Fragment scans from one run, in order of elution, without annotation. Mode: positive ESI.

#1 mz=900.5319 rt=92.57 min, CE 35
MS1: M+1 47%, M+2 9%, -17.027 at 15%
281.1059 178
357.3885 281
368.2612 270
375.3077 177
391.3304 375
414.2969 648
437.0810 283
481.7996 295
487.4123 491
499.4977 718
504.3206 271
530.1871 544
605.0382 360
613.5444 679
617.8818 243
633.4030 206
645.4940 419
663.8998 401
669.3547 493
679.4097 433
699.5898 191
709.5743 414
710.7836 517
711.4996 216
717.8204 165
720.3159 283
753.4081 204
767.6340 191
771.9180 192
781.6168 178
787.8580 493
797.7938 267
799.9175 387
814.0909 479
883.5089 999
884.3495 362

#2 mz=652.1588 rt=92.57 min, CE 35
271.0573 766
272.0242 999
307.2352 27
391.1693 22
404.2845 39
434.1763 44
463.2005 23
476.1882 30
494.1403 27
505.4990 21
519.3536 284
520.1979 653
566.2503 57
591.5877 39
592.8625 23
605.6465 26
615.3265 27
633.5262 112
634.4164 54

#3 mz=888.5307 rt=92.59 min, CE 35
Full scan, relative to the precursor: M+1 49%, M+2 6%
353.3171 148
354.3875 163
359.2839 256
419.3817 235
462.1862 258
476.5088 148
491.2321 366
528.5690 160
529.2908 999
530.2102 759
547.6362 148
548.7676 159
551.4703 281
563.7658 148
590.3960 170
597.5876 181
600.5104 159
603.6157 224
618.9370 291
638.6252 159
665.3800 179
674.3806 482
692.3096 722
705.4057 192
707.4942 280
730.9058 214
736.6465 336
739.6844 169
753.8026 406
757.3967 193
759.5181 159
781.8187 213
829.3644 400
853.7233 170
861.6968 290
871.9449 681

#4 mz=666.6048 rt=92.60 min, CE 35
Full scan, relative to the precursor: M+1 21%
211.0698 136
282.2295 220
283.2912 176
311.3155 169
312.8976 152
331.3624 201
345.2832 346
349.1022 234
381.1870 341
387.2722 357
394.3345 152
395.2803 316
400.9517 210
433.4963 172
449.3539 136
450.4583 153
451.4855 221
469.3776 174
472.6689 201
474.4215 128
477.4657 357
485.4717 193
490.9254 185
507.2926 201
531.6475 237
534.9833 260
545.0989 136
549.5474 170
560.7949 193
571.3199 175
604.5497 137
606.3871 999
620.3252 405
622.5266 144
648.5657 397
649.4579 387

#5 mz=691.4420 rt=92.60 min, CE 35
224.7634 59
239.0747 76
261.3283 156
291.3208 54
303.2611 67
337.2211 78
349.2607 45
369.4023 74
393.1888 100
437.2875 72
440.3906 112
441.2146 175
463.4370 62
491.2614 95
492.3430 374
493.4266 852
494.5121 98
500.0352 79
503.1943 69
529.4929 129
531.6614 78
533.5483 85
539.4493 210
541.1878 57
571.6346 58
599.3738 114
612.6336 64
617.6159 85
618.2578 53
631.2711 673
645.4220 150
647.3926 100
655.4124 185
659.3972 84
663.4108 160
673.3936 999

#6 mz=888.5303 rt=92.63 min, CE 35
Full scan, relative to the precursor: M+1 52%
352.9676 104
427.2830 121
435.3322 188
463.3212 89
473.2286 67
476.2019 100
512.6913 167
529.8529 462
530.7245 173
551.2600 213
553.1607 105
574.2226 99
577.3107 105
591.5921 67
593.3782 174
594.9537 88
599.2797 78
603.3088 159
609.3450 193
620.9886 135
665.0111 231
673.1607 96
674.3599 999
706.6284 100
709.5036 68
758.8525 132
759.4777 158
787.0350 206
801.5163 121
805.6337 90
829.5917 143
844.3586 84
845.2730 138
852.7255 67
871.3896 387
874.3629 110

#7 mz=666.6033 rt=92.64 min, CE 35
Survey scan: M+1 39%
207.1170 118
256.1513 182
279.1629 248
308.0518 206
311.2586 601
329.2388 119
341.0543 220
359.3822 284
367.4361 398
374.3054 111
378.7499 269
381.2111 149
393.1038 403
424.5168 208
473.3174 107
489.5615 112
492.4220 132
494.1206 592
505.8025 208
508.9167 151
532.6335 143
534.2318 206
551.4732 177
561.4930 131
567.2906 131
578.8779 172
580.4446 221
582.4346 208
595.0859 492
604.5912 725
606.5004 426
607.4044 438
625.1353 227
631.5521 597
648.3223 999
649.2195 477

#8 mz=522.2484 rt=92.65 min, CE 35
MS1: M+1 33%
164.8376 62
236.0476 50
242.1832 84
245.0491 37
255.0998 41
270.1546 140
271.1216 56
291.0477 167
293.0184 75
295.9902 82
296.9195 154
305.2217 51
312.7958 34
315.1702 80
325.2969 156
353.3619 37
382.4455 43
384.2383 72
394.0633 62
403.2872 39
405.2261 79
418.3990 59
419.6899 34
426.3228 77
428.2476 86
458.8719 170
460.2766 50
461.0953 35
462.3416 203
463.7220 182
464.4382 34
467.9355 48
485.9365 37
503.2396 126
504.5251 613
505.1511 999

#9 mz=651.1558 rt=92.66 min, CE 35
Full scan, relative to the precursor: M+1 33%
270.9910 999
433.0836 58
519.0956 600
565.1473 62
633.3592 21

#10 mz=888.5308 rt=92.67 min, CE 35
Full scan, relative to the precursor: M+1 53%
294.2266 145
377.2308 101
425.4339 96
441.1144 132
471.7358 108
476.3275 127
477.3656 95
478.3640 132
479.2588 102
521.5764 240
529.6031 180
530.4665 714
531.3188 110
555.4523 113
585.4349 132
589.4240 102
620.7282 102
645.3144 157
647.5259 154
673.4816 382
674.5225 999
689.2433 83
691.5967 102
707.0875 465
709.0408 125
717.5922 114
725.4861 128
745.7540 190
757.8796 212
759.3083 200
761.1798 121
787.3661 83
801.3608 102
844.0529 90
858.0490 113
871.5571 83

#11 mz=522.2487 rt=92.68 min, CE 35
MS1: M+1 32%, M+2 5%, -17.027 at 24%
184.9698 35
265.3215 97
269.2900 59
279.0945 27
285.1408 25
296.7362 31
309.2534 96
319.2665 80
326.0386 26
341.7385 29
350.3033 46
354.2462 41
356.2072 25
381.1879 55
385.2132 57
394.1447 26
405.1151 31
410.2802 26
414.9005 33
420.3618 31
422.7482 43
433.4703 74
434.3788 38
441.3584 31
459.4607 33
462.4829 98
464.3149 59
473.2233 43
476.3123 414
479.3388 39
480.1913 57
486.1429 43
503.3444 206
504.8522 999
505.9260 140
520.3687 33

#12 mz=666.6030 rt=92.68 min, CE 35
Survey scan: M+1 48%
239.2577 110
287.1411 322
305.1610 123
307.1281 193
308.2030 115
311.1819 172
358.2850 232
364.2006 94
370.8187 184
406.3433 177
413.3355 185
451.3736 130
474.2754 166
498.7613 229
504.2695 424
535.4969 91
537.1027 95
544.5421 202
553.2502 133
556.4167 99
561.7198 129
565.1295 109
569.5737 141
581.1370 179
592.4911 148
606.4023 266
607.2538 222
608.4409 167
618.7747 131
620.5303 221
630.1811 173
630.8181 249
634.6859 309
648.0939 999
648.7403 348
649.5436 281

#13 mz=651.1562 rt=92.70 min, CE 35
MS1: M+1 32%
271.0193 999
403.1242 21
433.0948 43
475.0738 37
519.1848 633
564.9415 52
633.3320 28

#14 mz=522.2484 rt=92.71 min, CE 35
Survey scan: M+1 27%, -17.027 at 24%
151.1931 53
221.0599 50
250.1283 57
293.9758 48
297.2867 48
309.6646 62
310.3636 80
327.4078 50
332.2893 47
337.1817 60
341.9292 63
349.3652 55
356.2703 58
406.4618 79
407.9252 137
419.3169 125
436.4485 150
437.7338 57
439.3359 50
444.9855 45
446.1788 85
457.8611 81
461.4250 135
464.2439 48
472.2966 92
476.4975 177
477.1639 53
485.0121 104
485.7120 50
491.3170 81
493.7572 48
495.4180 45
503.7703 297
504.5089 651
505.1630 999
519.9213 82

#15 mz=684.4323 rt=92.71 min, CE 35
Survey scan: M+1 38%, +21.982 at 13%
207.0240 152
230.9419 83
279.2025 94
283.0724 85
285.2352 108
304.1364 94
354.1755 83
387.2772 153
405.3192 146
406.3953 79
410.2148 124
431.4467 144
437.2275 126
441.0312 130
487.1711 757
487.7790 107
494.4216 114
504.7795 83
505.5005 206
518.9480 114
523.4152 129
540.0901 210
547.4232 105
552.0217 121
554.3964 139
571.6498 254
572.5777 100
623.5700 84
625.5035 139
627.0042 153
635.6100 127
643.0407 178
648.8184 346
649.4481 261
666.5076 999
667.4040 188

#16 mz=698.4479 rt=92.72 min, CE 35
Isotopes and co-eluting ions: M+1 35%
207.0880 44
227.0782 48
253.1951 40
289.2030 46
307.1754 87
309.3668 78
311.2869 68
331.3954 42
373.3212 43
383.2473 88
386.0536 52
395.3428 50
424.9591 47
463.3494 59
483.2480 50
487.3911 108
490.2211 67
492.3761 52
493.1949 73
496.7082 72
501.4766 999
522.1792 55
550.0600 66
565.2245 36
566.8309 66
605.6860 78
612.2937 81
614.2476 70
627.8163 109
639.5515 56
645.4155 175
656.5291 48
663.1149 175
679.1583 115
680.0856 99
681.4676 154

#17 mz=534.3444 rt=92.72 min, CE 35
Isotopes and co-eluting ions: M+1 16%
187.1210 55
209.0562 137
234.2840 101
251.0503 51
256.2684 71
278.8227 75
283.2960 110
285.9799 193
292.3026 51
296.3530 300
308.3796 85
322.6625 105
334.9716 59
338.9337 67
340.0344 63
361.4238 269
364.4211 163
369.1388 78
391.4756 110
401.3012 95
405.3920 52
407.3317 309
435.4307 82
446.0536 51
451.1146 97
472.2303 160
474.9376 265
476.4489 82
477.2796 137
485.1447 116
488.5513 85
489.1974 89
499.2462 233
515.5441 55
516.5815 999
517.4243 278

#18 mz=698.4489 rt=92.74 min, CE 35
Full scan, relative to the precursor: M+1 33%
258.9882 91
301.0547 80
307.2957 202
309.1816 62
312.9518 76
321.8042 74
381.0322 109
401.3079 71
404.8811 134
407.3793 71
409.7001 61
431.4266 230
443.2878 63
459.4202 62
461.4831 90
470.1154 119
483.2069 62
487.3720 89
501.2827 999
508.3423 81
520.0764 75
536.4968 174
566.4703 247
581.5920 150
593.2282 87
596.6122 68
607.8113 117
624.2167 76
639.2392 99
645.1808 735
654.3963 132
662.4675 245
663.6884 74
671.6525 62
680.0300 352
680.9500 602

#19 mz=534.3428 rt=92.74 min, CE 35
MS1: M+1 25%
172.9275 58
211.9546 107
225.2149 80
232.7947 62
270.2317 134
271.3246 97
327.0883 100
332.3886 85
350.9332 84
401.9954 70
414.3055 154
418.3108 58
420.4499 142
424.4449 77
431.3918 118
432.3174 112
435.3231 55
438.2738 103
442.3779 73
445.2647 111
449.4803 128
450.4030 140
453.4871 55
461.3237 58
469.1989 111
473.8190 142
474.5655 94
476.4744 202
490.5162 100
491.1976 126
503.4092 78
505.5455 58
506.4411 96
516.0620 999
517.0678 354
519.0139 119

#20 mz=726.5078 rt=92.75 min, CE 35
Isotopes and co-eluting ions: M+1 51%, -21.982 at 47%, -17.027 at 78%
258.2801 88
308.8972 70
315.3142 77
319.3261 104
334.2837 129
349.2423 88
383.9900 74
397.4864 166
426.9648 91
431.1126 112
433.1428 176
438.0493 137
450.4136 110
461.2568 80
511.7558 107
513.3151 154
532.3962 85
554.7330 96
578.3753 225
597.5152 655
608.3537 159
614.3965 271
624.4695 200
638.4502 157
643.5652 80
645.0933 104
659.2158 91
660.5129 131
663.2751 90
666.4367 95
667.8929 84
670.5738 92
694.7415 166
702.7510 255
708.5794 999
709.4731 181

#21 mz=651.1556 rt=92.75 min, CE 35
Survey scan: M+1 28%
271.0381 939
272.1178 999
404.2612 49
417.2769 26
433.1934 26
434.1455 113
451.3672 20
465.1836 20
476.4930 51
505.4443 54
519.1899 174
520.1360 829
520.9583 22
553.3934 24
566.0178 183
589.3617 22
591.4655 31
593.1882 33
608.4659 40
633.4890 105
634.5215 62

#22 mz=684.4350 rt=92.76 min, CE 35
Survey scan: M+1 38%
251.0646 220
255.2182 381
325.2062 391
331.6551 361
342.1449 219
344.9967 242
352.1516 385
367.3838 297
382.9595 238
392.2713 260
431.8645 240
438.9327 453
441.7447 275
449.3315 407
451.1270 284
453.3527 502
479.2851 337
482.2853 250
499.9227 240
505.1919 446
509.2004 323
510.6505 283
524.4047 272
525.2344 343
557.6360 330
569.0927 261
573.4833 263
585.9885 222
594.4763 389
610.1371 651
616.6619 267
649.0712 284
649.8127 319
666.0112 492
666.9434 601
667.6053 999

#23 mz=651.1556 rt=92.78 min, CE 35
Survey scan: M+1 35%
271.0353 893
272.0326 999
314.2952 26
403.3131 27
433.0339 27
434.1854 59
475.6791 21
476.3124 28
502.0412 30
519.0587 199
520.2149 931
563.6689 43
565.8943 95
577.4749 48
591.5445 37
592.7012 27
615.8426 27
633.3533 57
634.0251 50
634.6354 67

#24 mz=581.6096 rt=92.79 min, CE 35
180.9092 94
224.1901 87
253.2956 181
265.3092 104
321.2300 138
348.8788 235
359.0497 141
373.3274 408
379.1570 153
398.0712 85
401.3058 234
407.4659 239
409.2723 169
417.2049 143
423.4193 138
429.3557 85
435.2549 139
437.3161 168
456.8712 112
465.3425 102
479.4382 152
493.3152 102
503.0905 90
507.5303 163
510.7370 110
521.5557 635
522.9898 156
535.1198 162
537.4832 107
538.3824 110
540.3696 93
545.2617 206
547.1585 85
551.2320 171
563.3293 999
564.1543 200

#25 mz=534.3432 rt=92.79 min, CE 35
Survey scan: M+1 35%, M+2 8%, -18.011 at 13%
163.0924 48
181.0488 95
196.9877 144
201.1653 51
206.8730 66
218.9810 48
262.3209 166
282.2931 139
283.2419 86
309.3490 90
321.3933 39
361.7079 80
366.4181 57
374.0215 93
383.8354 63
404.2502 164
406.1763 166
409.2661 89
420.1334 141
434.9122 73
436.1415 45
437.3385 127
442.3172 57
446.0081 160
459.3633 51
463.3195 65
472.5566 79
474.3956 104
476.1472 79
489.3099 54
491.0601 69
498.6993 84
499.5616 114
502.5155 42
516.3429 999
517.3724 419

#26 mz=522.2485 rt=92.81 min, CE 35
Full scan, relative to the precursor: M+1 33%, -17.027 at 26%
184.9532 41
223.1087 54
263.2928 35
277.1941 46
279.1884 53
295.0995 62
296.9352 58
309.0983 75
312.3099 35
325.2409 48
330.9062 32
337.4060 55
338.9811 57
340.2929 71
341.3751 33
349.3809 50
351.1351 218
355.3033 53
379.1441 49
389.0801 43
393.1819 40
395.2930 57
404.2455 38
409.4646 99
419.3397 98
424.7470 86
435.3334 192
449.5109 89
463.3924 227
465.2952 145
474.4238 48
476.9595 40
487.3587 85
491.1799 67
505.3480 999
506.2498 194

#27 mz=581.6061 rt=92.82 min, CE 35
255.2487 185
297.2619 62
307.2596 76
327.0729 104
335.2074 60
337.1158 62
351.1672 157
355.0885 81
356.1852 61
358.3424 103
365.4445 117
373.2858 156
374.2224 63
393.0072 107
407.3267 104
409.1068 89
413.4208 67
425.2112 68
437.4279 71
447.5172 89
451.3043 133
479.3829 104
481.4078 123
491.4510 60
493.3677 121
494.8522 76
507.3934 135
518.7610 68
521.4619 278
537.1554 66
538.2048 67
545.3350 200
550.6931 75
551.3630 83
563.5125 999
564.3214 295

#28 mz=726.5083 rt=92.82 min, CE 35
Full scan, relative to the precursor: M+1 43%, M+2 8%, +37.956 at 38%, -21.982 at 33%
267.7213 96
290.9923 39
310.1771 41
310.9319 38
322.3784 43
348.1727 41
375.3201 38
378.3459 53
397.8497 73
403.2181 72
421.2526 54
422.4045 41
428.2524 68
431.4969 82
436.1138 48
449.1981 43
483.2346 51
497.6057 38
512.4069 56
513.4698 60
522.6729 51
555.1359 43
564.3802 82
576.3185 72
580.5844 51
582.1885 107
597.3841 999
619.6603 39
668.1802 55
672.6415 132
673.3101 41
683.2167 104
689.8965 93
691.2864 136
708.2236 417
709.1370 188

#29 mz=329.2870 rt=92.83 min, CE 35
123.0546 37
137.9539 27
171.2087 43
175.1391 23
176.9860 25
179.0721 22
197.1480 28
211.0285 40
213.2441 38
229.1778 44
250.9268 120
253.0086 178
255.0569 106
268.9445 40
273.1248 26
283.2888 56
285.0604 21
288.1667 23
293.3094 63
297.1877 92
298.2134 49
301.0209 34
311.1294 999
312.2892 48

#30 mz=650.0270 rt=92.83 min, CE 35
194.8026 88
271.0481 105
277.2707 89
305.0692 75
324.3052 68
339.1827 71
349.2886 97
353.0371 92
364.3264 100
449.9150 95
461.1118 107
464.0396 95
477.4450 117
487.4291 80
491.3222 138
507.6107 94
515.2719 70
519.2978 250
531.5767 75
537.1481 130
554.0320 70
561.4265 101
573.2501 70
575.0388 145
575.8248 141
578.6215 86
580.2462 76
589.4980 121
591.4133 138
592.4523 258
593.2567 206
603.4191 184
613.4742 154
631.4371 999
632.7036 219
634.8405 103

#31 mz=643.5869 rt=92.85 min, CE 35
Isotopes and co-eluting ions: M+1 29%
251.1543 126
265.0935 126
269.1990 176
317.3125 190
340.1799 116
341.1628 140
355.1716 206
365.2558 128
395.3571 107
397.2971 163
409.0721 169
423.0135 239
429.1960 205
437.2936 153
439.2410 205
441.9445 158
445.1557 175
453.1728 125
459.1578 112
460.3160 119
481.8871 209
495.2526 217
496.4958 136
501.5099 111
509.3605 118
513.0397 568
555.3278 150
569.3710 159
584.3042 123
595.6559 133
597.4885 146
601.5182 116
607.4167 117
611.3428 130
625.0283 999
626.1138 536

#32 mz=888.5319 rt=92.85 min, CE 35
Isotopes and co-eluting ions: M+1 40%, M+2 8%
321.3715 75
355.2349 117
396.2675 65
488.3922 91
493.1592 102
510.2525 81
511.5962 71
513.4471 76
528.5836 159
529.5758 999
531.6069 112
544.3842 111
585.3013 272
600.6241 109
615.4714 113
655.5352 107
656.4214 143
657.4874 119
672.9003 250
673.5821 431
682.6261 149
691.0433 188
702.7394 65
755.7173 154
758.2523 86
769.5767 65
790.1923 81
800.4614 153
826.6212 205
828.8467 123
830.5861 87
835.2629 179
852.2747 169
854.6902 65
870.3234 192
872.9260 187

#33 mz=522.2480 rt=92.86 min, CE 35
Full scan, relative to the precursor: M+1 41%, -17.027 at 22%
185.1340 139
202.9935 82
210.9579 90
221.0079 58
263.1881 120
265.1845 56
272.2972 52
283.2448 125
298.2169 54
322.3545 76
323.3461 81
327.1108 93
333.2997 75
335.2304 87
338.9977 214
347.3999 51
348.9922 83
355.3703 72
385.3806 82
393.3394 155
409.3047 61
421.3691 52
423.5013 69
425.3917 52
439.4091 59
449.2896 144
457.3116 66
461.8912 171
462.5256 106
463.4774 304
465.2435 307
491.2454 64
504.7277 345
505.4302 733
506.3149 999
514.4529 122

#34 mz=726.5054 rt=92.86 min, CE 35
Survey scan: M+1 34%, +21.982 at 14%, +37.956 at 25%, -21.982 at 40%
269.0117 244
270.1544 113
275.3116 102
306.0543 97
318.1974 153
353.1849 138
369.4220 149
392.3167 140
423.0293 112
429.1793 97
432.4730 150
436.8598 122
445.1802 97
461.0596 93
463.1693 88
469.4786 98
491.1070 281
497.3948 153
529.4667 165
539.4167 131
546.2109 98
578.1325 182
591.7560 328
592.4717 168
597.1627 999
597.7996 260
612.5200 323
623.9381 157
636.3091 297
666.6796 257
680.3671 279
682.7629 204
707.0667 93
707.7216 108
708.7584 989
709.8146 109

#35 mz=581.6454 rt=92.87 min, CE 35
221.2824 183
234.9511 100
252.1472 97
267.0457 102
273.3220 120
293.1486 225
304.2859 106
311.3447 105
315.2330 126
327.6683 102
341.1990 97
349.3196 250
353.3529 135
366.3732 157
391.3646 112
399.2237 89
407.2495 88
409.3418 92
448.8278 140
453.3945 98
467.3025 90
477.2111 125
481.5902 100
485.3747 155
487.9625 101
493.4600 123
495.2407 155
505.5273 150
507.3334 251
508.5928 104
521.3192 544
523.9209 96
537.5071 138
550.4395 181
563.3246 999
564.3672 394

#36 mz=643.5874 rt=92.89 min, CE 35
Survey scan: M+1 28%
197.1591 118
253.0314 153
257.3026 89
269.1134 106
281.1399 108
325.0280 146
336.9329 127
341.0460 225
353.4348 103
360.9370 103
371.2477 85
391.2548 150
413.3279 128
427.2484 110
443.0124 131
455.4110 111
457.3144 136
462.2893 114
475.1144 122
476.2697 100
504.2431 87
509.3336 183
525.3609 126
533.4831 86
546.8578 242
557.4691 123
559.2769 152
583.5628 162
584.6561 342
585.5882 171
590.0779 87
606.7208 169
607.6954 402
612.6544 113
624.7456 359
625.4800 999

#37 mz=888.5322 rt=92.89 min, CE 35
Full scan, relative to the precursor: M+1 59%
254.0934 93
391.1595 79
427.5057 94
428.4453 120
442.2617 119
489.1755 101
511.5300 175
529.3388 999
533.2726 113
547.1100 148
558.2849 134
574.2229 86
579.3069 107
597.2284 109
622.7974 58
631.5302 65
673.5570 406
691.4918 134
707.1048 86
725.2040 107
772.3738 195
802.3973 134
813.7844 140
835.1714 170
845.7187 154
869.8238 285

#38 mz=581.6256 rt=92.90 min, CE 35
195.0674 129
207.2016 120
255.1513 149
279.2311 125
287.2999 248
293.2409 388
313.9273 146
319.0645 141
323.3323 117
349.2413 146
365.1271 341
377.3045 160
389.2906 124
390.9028 271
417.0483 365
417.7051 118
419.4149 124
423.3099 215
432.9716 586
439.1961 270
449.4661 337
451.3084 315
467.4421 231
487.5214 185
490.2258 139
493.3526 218
507.3547 255
508.3792 188
517.1650 117
521.4005 999
523.3867 235
535.5815 379
537.4879 117
563.1797 665
564.0832 309
564.8444 274

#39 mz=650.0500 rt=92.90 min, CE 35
238.9983 175
271.1613 139
309.3025 127
311.1847 121
314.9613 251
319.1436 221
321.2957 137
337.1433 160
352.4206 199
353.3748 135
397.1950 157
403.1346 236
434.3559 244
440.9572 123
445.4468 198
449.2841 117
461.3825 126
463.3404 182
475.4093 224
487.5449 267
507.3585 157
517.2766 151
520.5970 117
536.7746 157
560.3796 191
563.0336 190
568.1617 119
589.4977 631
590.5369 256
591.3087 587
593.0305 432
594.0395 218
596.7106 298
617.4330 276
631.4299 999
632.5167 324

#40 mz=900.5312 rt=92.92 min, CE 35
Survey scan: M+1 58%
351.8212 158
377.2286 230
392.3344 127
476.3447 158
504.5187 138
516.3727 137
585.1678 158
597.7247 189
612.3022 430
615.8826 373
666.6255 179
712.0956 293
728.5859 107
731.7229 107
738.1156 96
765.2210 148
808.3094 117
810.4918 300
812.3507 209
814.5074 148
843.0035 238
845.0153 282
847.8108 230
872.3290 189
882.6153 999

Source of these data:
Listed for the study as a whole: Petroselinum crispum, blank sample
Acquired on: LTQ-FT (Thermo Fisher Scientific)
Sample: organism: Petroselinum crispum; treatment: greenhouse grown, 15N labeled; cultivar: Paramount; tissue: shoot
Data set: LC-MS analysis of parsley
